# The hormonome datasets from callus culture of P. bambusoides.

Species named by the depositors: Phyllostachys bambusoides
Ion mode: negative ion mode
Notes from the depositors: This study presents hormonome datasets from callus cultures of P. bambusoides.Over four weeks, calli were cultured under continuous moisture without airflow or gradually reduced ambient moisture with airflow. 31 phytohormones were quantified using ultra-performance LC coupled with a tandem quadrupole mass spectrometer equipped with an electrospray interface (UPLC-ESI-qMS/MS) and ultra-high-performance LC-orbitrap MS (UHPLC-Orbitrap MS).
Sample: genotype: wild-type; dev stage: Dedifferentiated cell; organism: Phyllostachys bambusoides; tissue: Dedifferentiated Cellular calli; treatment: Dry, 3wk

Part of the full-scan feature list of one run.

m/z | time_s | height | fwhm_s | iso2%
141.019 | 517 | 1.7e4 | 9 | -
141.092 | 517 | 1.7e4 | 9 | -
137.004 | 521 | 1.6e3 | 7 | -
347.118 | 523 | 5.0e4 | 12 | -
349.164 | 524 | 1.7e3 | 2 | -
347.148 | 525 | 1.1e4 | 5 | -
349.025 | 526 | 6.6e3 | 7 | -
349.177 | 527 | 1.8e4 | 6 | -
347.172 | 528 | 5.0e5 | 5 | -
349.115 | 528 | 1.1e4 | 10 | -
349.223 | 528 | 8.2e3 | 7 | -
349.070 | 530 | 3.6e3 | 8 | -
347.089 | 531 | 1.2e5 | 5 | -
349.151 | 532 | 4.2e5 | 6 | -
349.105 | 535 | 9.2e3 | 17 | -
347.099 | 536 | 4.8e3 | 11 | -
347.057 | 537 | 4.5e3 | 10 | -
347.126 | 541 | 3.7e4 | 7 | -
347.191 | 541 | 7.4e3 | 5 | -
349.163 | 542 | 1.8e6 | 6 | -
347.081 | 544 | 1.2e4 | 6 | -
349.223 | 545 | 5.9e3 | 6 | -
347.199 | 546 | 1.9e3 | 6 | -
349.196 | 547 | 2.4e3 | 2 | -
347.093 | 548 | 1.2e4 | 6 | -
349.042 | 548 | 3.6e3 | 5 | -
347.162 | 549 | 7.6e4 | 5 | -
349.094 | 552 | 2.9e5 | 5 | -
349.187 | 553 | 2.9e5 | 14 | -
346.962 | 556 | 2.9e3 | 7 | -
347.198 | 557 | 1.7e3 | 8 | -
349.211 | 558 | 1.3e3 | 2 | -
347.055 | 559 | 1.6e3 | 4 | -
347.126 | 561 | 2.6e4 | 12 | -
347.090 | 562 | 5.8e3 | 10 | -
347.135 | 564 | 4.7e5 | 5 | -
349.141 | 564 | 1.8e4 | 6 | -
349.105 | 565 | 1.3e4 | 9 | -
347.117 | 566 | 8.8e3 | 7 | -
347.198 | 567 | 2.0e3 | 5 | -
347.078 | 569 | 1.6e4 | 4 | -
179.046 | 573 | 1.8e3 | 8 | -
174.078 | 573 | 7.7e2 | 4 | -
179.108 | 573 | 2.9e3 | 12 | -
173.995 | 576 | 9.5e2 | 4 | -
179.088 | 577 | 4.9e4 | 6 | -
174.020 | 578 | 1.6e3 | 20 | -
179.119 | 582 | 1.6e4 | 6 | -
174.049 | 583 | 1.4e3 | 15 | -
174.078 | 584 | 5.7e2 | 4 | -
179.091 | 584 | 1.2e3 | 4 | -
174.122 | 584 | 8.8e2 | 2 | -
174.085 | 589 | 1.2e5 | 8 | -
179.055 | 592 | 1.3e4 | 6 | -
174.122 | 593 | 6.3e3 | 6 | -
174.097 | 593 | 1.7e3 | 8 | -
174.049 | 595 | 1.0e3 | 3 | -
174.020 | 596 | 1.6e3 | 47 | -
173.995 | 597 | 1.1e3 | 3 | -
174.049 | 598 | 1.3e3 | 3 | -
178.999 | 601 | 4.0e3 | 113 | -
179.035 | 603 | 1.4e5 | 10 | -
173.995 | 604 | 9.7e2 | 3 | -
179.048 | 606 | 5.1e4 | 7 | -
174.041 | 610 | 2.3e3 | 22 | -
179.010 | 612 | 9.1e3 | 48 | -
179.002 | 612 | 2.5e3 | 8 | -
174.078 | 612 | 8.0e2 | 6 | -
179.083 | 614 | 1.0e3 | 4 | -
179.119 | 616 | 2.1e4 | 6 | -
174.097 | 619 | 2.1e3 | 11 | -
179.020 | 621 | 8.0e2 | 3 | -
178.958 | 623 | 7.2e2 | 3 | -
174.122 | 623 | 4.7e3 | 8 | -
174.049 | 623 | 1.2e3 | 17 | -
179.056 | 624 | 5.5e3 | 90 | -
179.072 | 625 | 4.2e4 | 11 | -
173.995 | 627 | 1.3e3 | 6 | -
179.030 | 629 | 6.5e2 | 3 | -
174.028 | 632 | 1.3e3 | 3 | -
179.088 | 635 | 7.9e5 | 7 | -
179.099 | 636 | 1.5e3 | 2 | -
174.085 | 637 | 6.6e4 | 9 | -
174.110 | 641 | 1.0e3 | 4 | -
174.056 | 642 | 6.9e3 | 8 | -
179.030 | 643 | 6.8e2 | 6 | -
178.958 | 644 | 1.1e3 | 5 | -
173.926 | 644 | 8.9e2 | 2 | -
179.083 | 647 | 8.7e2 | 2 | -
173.995 | 649 | 7.7e2 | 5 | -
173.926 | 650 | 6.3e2 | 3 | -
178.943 | 651 | 6.7e2 | 3 | -
178.958 | 652 | 7.4e2 | 4 | -
178.994 | 658 | 4.5e3 | 107 | -
179.063 | 658 | 2.5e3 | 2 | -
174.110 | 659 | 2.0e3 | 9 | -
179.071 | 660 | 4.8e5 | 8 | -
174.122 | 662 | 1.5e4 | 7 | -
173.926 | 665 | 8.5e2 | 4 | -
179.081 | 667 | 9.8e2 | 3 | -
179.063 | 670 | 2.9e3 | 3 | -
174.078 | 670 | 3.1e3 | 9 | -
179.063 | 672 | 2.9e3 | 4 | -
179.108 | 672 | 1.9e3 | 15 | -
174.122 | 673 | 1.7e4 | 12 | -
174.049 | 675 | 1.2e3 | 4 | -
174.092 | 675 | 7.0e2 | 5 | -
174.049 | 677 | 1.1e3 | 5 | -
173.995 | 678 | 1.3e3 | 16 | -
179.026 | 680 | 5.2e3 | 4 | -
179.023 | 680 | 1.4e3 | 3 | -
179.035 | 682 | 9.5e5 | 8 | -
173.926 | 683 | 1.0e3 | 4 | -
179.045 | 684 | 4.3e3 | 7 | -
179.022 | 685 | 1.0e3 | 3 | -
174.049 | 688 | 1.3e3 | 6 | -
178.958 | 688 | 9.0e2 | 3 | -
173.995 | 689 | 8.2e2 | 2 | -
173.926 | 689 | 1.0e3 | 4 | -
262.935 | 691 | 1.8e3 | 3 | -
263.042 | 693 | 1.4e3 | 6 | -
269.140 | 693 | 2.6e5 | 8 | -
263.112 | 695 | 1.6e4 | 10 | -
263.093 | 698 | 6.2e4 | 7 | -
269.249 | 698 | 1.4e3 | 4 | -
263.068 | 701 | 2.0e3 | 20 | -
263.035 | 702 | 4.4e3 | 42 | -
269.249 | 702 | 1.6e3 | 5 | -
262.935 | 703 | 1.8e3 | 10 | -
269.129 | 704 | 1.4e3 | 2 | -
263.140 | 707 | 3.2e3 | 9 | -
269.059 | 709 | 2.6e3 | 6 | -
269.159 | 709 | 1.1e3 | 2 | -
263.042 | 710 | 1.3e3 | 6 | -
269.044 | 713 | 3.3e3 | 6 | -
262.935 | 713 | 2.0e3 | 3 | -
269.249 | 715 | 1.6e3 | 8 | -
269.124 | 719 | 1.2e3 | 4 | -
269.249 | 719 | 1.3e3 | 3 | -
262.934 | 719 | 2.8e3 | 10 | -
263.093 | 721 | 4.0e4 | 13 | -
269.167 | 723 | 6.8e3 | 6 | -
269.067 | 723 | 3.1e3 | 5 | -
269.249 | 728 | 1.4e3 | 5 | -
263.129 | 728 | 1.8e4 | 8 | -
269.115 | 729 | 2.2e3 | 6 | -
263.122 | 730 | 2.3e3 | 5 | -
263.113 | 730 | 1.7e4 | 6 | -
269.103 | 731 | 2.5e5 | 10 | -
263.056 | 733 | 4.1e3 | 47 | -
269.176 | 736 | 1.5e4 | 7 | -
269.123 | 736 | 2.5e3 | 6 | -
269.059 | 737 | 2.5e3 | 8 | -
269.022 | 737 | 2.0e3 | 4 | -
263.150 | 739 | 2.4e5 | 5 | -
269.094 | 743 | 6.5e3 | 5 | -
269.115 | 743 | 1.3e3 | 8 | -
269.159 | 744 | 2.6e3 | 6 | -
269.045 | 744 | 4.8e3 | 8 | -
262.976 | 745 | 2.6e3 | 17 | -
263.104 | 746 | 5.8e5 | 6 | -
263.140 | 748 | 3.2e3 | 7 | -
269.151 | 749 | 4.6e3 | 6 | -
262.935 | 751 | 1.1e3 | 3 | -
269.059 | 752 | 2.3e3 | 7 | -
269.249 | 752 | 1.3e3 | 6 | -
269.114 | 753 | 1.3e3 | 3 | -
263.093 | 756 | 1.3e6 | 6 | -
269.068 | 756 | 2.4e3 | 21 | -
269.124 | 759 | 1.6e3 | 5 | -
269.249 | 760 | 9.9e2 | 3 | -
269.059 | 760 | 1.7e3 | 6 | -
269.150 | 761 | 7.4e3 | 7 | -
269.082 | 761 | 1.0e3 | 3 | -
263.035 | 765 | 2.1e3 | 3 | -
269.114 | 767 | 1.2e3 | 2 | -
263.150 | 767 | 1.8e4 | 6 | -
263.035 | 770 | 1.9e3 | 3 | -
269.159 | 770 | 8.2e2 | 4 | -
263.129 | 772 | 5.5e4 | 5 | -
269.176 | 773 | 1.7e4 | 10 | -
269.060 | 775 | 2.2e3 | 4 | -
269.103 | 778 | 5.5e4 | 8 | -
263.068 | 779 | 2.7e3 | 15 | -
262.935 | 780 | 1.8e3 | 9 | -
263.177 | 781 | 3.9e3 | 5 | -
263.035 | 782 | 2.0e3 | 12 | -
269.082 | 782 | 1.1e3 | 4 | -
269.166 | 783 | 1.0e6 | 6 | -
269.025 | 786 | 1.8e3 | 6 | -
269.082 | 787 | 1.7e3 | 8 | -
263.129 | 787 | 2.5e5 | 6 | -
269.115 | 788 | 1.3e3 | 3 | -
269.046 | 789 | 3.6e3 | 6 | -
269.068 | 789 | 1.9e3 | 5 | -
263.025 | 790 | 3.4e3 | 7 | -
262.976 | 791 | 1.8e3 | 4 | -
269.140 | 792 | 2.4e5 | 8 | -
269.124 | 794 | 2.5e3 | 7 | -
269.067 | 794 | 2.4e3 | 3 | -
269.088 | 795 | 1.3e4 | 92 | -
268.999 | 796 | 4.5e4 | 7 | -
263.035 | 797 | 1.8e3 | 18 | -
263.041 | 799 | 2.0e3 | 6 | -
263.177 | 799 | 1.5e3 | 5 | -
269.124 | 801 | 1.2e3 | 6 | -
262.976 | 804 | 1.3e3 | 4 | -
269.159 | 805 | 2.1e3 | 9 | -
269.067 | 805 | 2.0e3 | 11 | -
263.068 | 805 | 2.0e3 | 12 | -
263.035 | 805 | 1.7e3 | 4 | -
262.935 | 808 | 2.3e3 | 16 | -
263.177 | 809 | 1.1e3 | 4 | -
263.035 | 810 | 1.8e3 | 4 | -
268.999 | 811 | 1.9e4 | 7 | -
269.124 | 812 | 2.1e3 | 7 | -
269.067 | 812 | 1.8e3 | 9 | -
263.077 | 813 | 1.0e4 | 9 | -
269.081 | 813 | 5.1e3 | 6 | -
269.159 | 813 | 2.8e3 | 5 | -
269.006 | 814 | 1.3e3 | 3 | -
263.177 | 817 | 1.2e3 | 5 | -
269.006 | 819 | 1.3e3 | 3 | -
269.115 | 820 | 1.9e3 | 11 | -
263.041 | 821 | 1.9e3 | 4 | -
263.035 | 821 | 1.7e3 | 10 | -
262.988 | 822 | 9.6e3 | 6 | -
269.123 | 822 | 1.5e3 | 4 | -
263.140 | 829 | 1.3e3 | 9 | -
269.067 | 829 | 1.8e3 | 6 | -
269.082 | 831 | 3.2e4 | 7 | -
269.212 | 831 | 5.9e3 | 179 | -
262.976 | 832 | 1.7e3 | 3 | -
263.068 | 832 | 1.7e3 | 14 | -
269.035 | 833 | 1.3e3 | 2 | -
263.035 | 834 | 1.5e3 | 5 | -
269.068 | 835 | 1.8e3 | 7 | -
269.249 | 835 | 9.7e2 | 3 | -
263.041 | 836 | 1.5e3 | 6 | -
269.124 | 836 | 2.2e3 | 8 | -
263.069 | 838 | 1.5e3 | 5 | -
263.035 | 838 | 1.4e3 | 8 | -
269.059 | 839 | 3.1e3 | 6 | -
269.025 | 839 | 8.4e2 | 2 | -
268.999 | 842 | 8.0e3 | 7 | -
262.976 | 843 | 1.2e3 | 3 | -
263.150 | 843 | 4.7e3 | 14 | -
263.041 | 843 | 1.7e3 | 3 | -
263.177 | 844 | 1.6e3 | 5 | -
263.068 | 844 | 1.1e3 | 3 | -
269.124 | 846 | 2.0e3 | 2 | -
269.025 | 848 | 1.2e3 | 2 | -
263.035 | 853 | 9.2e2 | 3 | -
263.177 | 855 | 7.0e3 | 8 | -
262.935 | 855 | 2.4e3 | 17 | -
269.176 | 855 | 2.0e5 | 8 | -
263.041 | 857 | 2.2e3 | 5 | -
263.104 | 858 | 9.4e3 | 8 | -
262.976 | 858 | 1.5e3 | 4 | -
269.016 | 860 | 1.7e3 | 6 | -
263.068 | 860 | 1.1e3 | 2 | -
263.035 | 862 | 1.3e3 | 3 | -
262.935 | 862 | 2.7e3 | 8 | -
263.042 | 862 | 1.3e3 | 2 | -
263.006 | 865 | 2.5e4 | 7 | -
269.124 | 865 | 1.1e3 | 3 | -
268.999 | 866 | 2.2e3 | 10 | -
263.140 | 867 | 2.3e3 | 4 | -
263.041 | 867 | 1.5e3 | 3 | -
269.082 | 868 | 1.3e3 | 8 | -
269.067 | 870 | 1.9e3 | 5 | -
209.057 | 872 | 1.5e3 | 5 | -
214.063 | 873 | 1.4e3 | 3 | -
214.152 | 873 | 1.2e3 | 2 | -
214.117 | 876 | 6.3e4 | 6 | -
214.003 | 877 | 1.8e3 | 11 | -
209.013 | 878 | 1.8e3 | 9 | -
209.077 | 879 | 2.2e3 | 4 | -
214.145 | 881 | 5.7e5 | 8 | -
214.134 | 882 | 3.3e3 | 2 | -
209.057 | 883 | 1.5e3 | 9 | -
214.063 | 883 | 1.5e3 | 7 | -
209.067 | 884 | 1.1e4 | 147 | -
209.155 | 885 | 9.2e2 | 3 | -
214.080 | 886 | 9.8e2 | 3 | -
209.021 | 887 | 1.5e3 | 2 | -
214.072 | 889 | 1.3e3 | 15 | -
214.150 | 890 | 2.9e3 | 5 | -
214.062 | 891 | 1.8e3 | 4 | -
214.080 | 892 | 8.9e2 | 2 | -
209.102 | 893 | 1.7e4 | 8 | -
214.109 | 896 | 2.9e4 | 9 | -
208.985 | 899 | 1.8e3 | 21 | -
214.072 | 900 | 1.2e3 | 9 | -
209.057 | 900 | 2.1e3 | 2 | -
214.063 | 901 | 1.6e3 | 10 | -
214.080 | 902 | 9.5e2 | 3 | -
209.082 | 905 | 2.5e4 | 12 | -
214.117 | 908 | 2.2e4 | 7 | -
214.161 | 908 | 6.2e3 | 2 | -
214.149 | 910 | 1.3e6 | 7 | -
209.119 | 913 | 2.2e4 | 11 | -
209.005 | 918 | 6.7e3 | 149 | -
214.003 | 918 | 1.4e3 | 9 | -
214.063 | 919 | 1.8e3 | 6 | -
214.072 | 926 | 1.3e3 | 5 | -
214.081 | 927 | 1.0e3 | 2 | -
214.063 | 929 | 1.6e3 | 6 | -
209.155 | 929 | 1.4e3 | 16 | -
214.081 | 932 | 1.1e3 | 3 | -
209.057 | 933 | 1.6e3 | 12 | -
209.094 | 935 | 3.7e3 | 83 | -
214.063 | 935 | 1.4e3 | 4 | -
209.155 | 935 | 1.3e3 | 3 | -
214.080 | 938 | 8.5e2 | 3 | -
214.072 | 938 | 1.2e3 | 5 | -
209.155 | 941 | 1.7e3 | 6 | -
213.952 | 942 | 8.8e2 | 3 | -
209.014 | 942 | 1.3e3 | 5 | -
214.063 | 943 | 1.5e3 | 13 | -
214.003 | 943 | 1.9e3 | 23 | -
214.072 | 944 | 1.2e3 | 9 | -
208.985 | 950 | 1.9e3 | 6 | -
209.020 | 951 | 1.4e3 | 2 | -
209.057 | 952 | 1.4e3 | 4 | -
209.102 | 954 | 6.6e4 | 8 | -
214.081 | 954 | 1.2e3 | 4 | -
213.952 | 955 | 9.1e2 | 3 | -
209.009 | 955 | 3.4e3 | 79 | -
214.182 | 957 | 1.3e3 | 7 | -
214.063 | 958 | 1.6e3 | 9 | -
214.081 | 958 | 9.4e2 | 2 | -
209.057 | 962 | 1.5e3 | 7 | -
209.072 | 965 | 3.0e3 | 7 | -
209.094 | 965 | 4.3e3 | 7 | -
209.094 | 965 | 3.8e3 | 14 | -
214.072 | 965 | 1.0e3 | 3 | -
214.036 | 966 | 9.2e2 | 4 | -
214.081 | 967 | 1.2e3 | 8 | -
209.082 | 967 | 3.5e5 | 8 | -
209.101 | 967 | 1.2e5 | 8 | -
214.063 | 968 | 1.2e3 | 9 | -
208.936 | 969 | 7.8e2 | 3 | -
209.155 | 971 | 1.5e3 | 6 | -
213.952 | 971 | 9.5e2 | 2 | -
209.014 | 972 | 1.2e3 | 5 | -
209.021 | 973 | 8.0e2 | 3 | -
214.072 | 974 | 1.2e3 | 8 | -
214.003 | 977 | 1.7e3 | 12 | -
209.056 | 978 | 1.7e3 | 14 | -
209.155 | 983 | 1.5e3 | 7 | -
214.153 | 984 | 1.3e3 | 5 | -
214.145 | 987 | 6.8e4 | 8 | -
214.080 | 990 | 1.1e3 | 4 | -
214.003 | 992 | 1.4e3 | 3 | -
208.985 | 996 | 1.8e3 | 28 | -
209.021 | 996 | 9.9e2 | 2 | -
209.155 | 997 | 9.0e2 | 2 | -
214.150 | 998 | 1.0e3 | 4 | -
209.057 | 999 | 2.4e3 | 8 | -
209.021 | 1000 | 1.0e3 | 4 | -
209.046 | 1001 | 6.8e3 | 149 | -
214.063 | 1002 | 1.9e3 | 8 | -
209.014 | 1002 | 1.6e3 | 8 | -
213.952 | 1003 | 1.1e3 | 2 | -
214.153 | 1004 | 2.2e3 | 10 | -
214.003 | 1006 | 1.8e3 | 18 | -
208.940 | 1006 | 3.5e3 | 57 | -
209.101 | 1006 | 1.2e3 | 4 | -
214.080 | 1007 | 9.4e2 | 6 | -
214.150 | 1008 | 1.4e3 | 2 | -
214.072 | 1009 | 1.5e3 | 3 | -
209.155 | 1010 | 2.2e3 | 7 | -
208.936 | 1010 | 1.2e3 | 3 | -
214.154 | 1012 | 1.4e3 | 9 | -
213.952 | 1014 | 9.2e2 | 3 | -
214.150 | 1016 | 1.0e3 | 2 | -
208.985 | 1016 | 1.9e3 | 4 | -
209.013 | 1016 | 1.3e3 | 8 | -
214.063 | 1019 | 1.2e3 | 6 | -
330.984 | 1022 | 1.7e3 | 5 | -
331.191 | 1023 | 1.8e3 | 3 | -
331.071 | 1023 | 2.6e3 | 2 | -
331.204 | 1023 | 1.5e3 | 5 | -
333.182 | 1025 | 1.8e3 | 10 | -
331.104 | 1025 | 4.6e3 | 14 | -
333.120 | 1025 | 2.7e3 | 12 | -
331.187 | 1026 | 1.6e3 | 3 | -
330.984 | 1027 | 2.1e3 | 3 | -
331.204 | 1028 | 1.9e3 | 8 | -
333.208 | 1029 | 2.3e3 | 7 | -
333.111 | 1032 | 1.2e3 | 2 | -
331.119 | 1034 | 6.7e4 | 8 | -
331.250 | 1036 | 1.8e4 | 5 | -
333.229 | 1037 | 3.3e3 | 14 | -
331.107 | 1037 | 3.9e3 | 5 | -
331.204 | 1038 | 1.9e3 | 6 | -
331.105 | 1041 | 3.8e3 | 9 | -
333.207 | 1042 | 1.5e3 | 3 | -
333.147 | 1042 | 1.9e3 | 32 | -
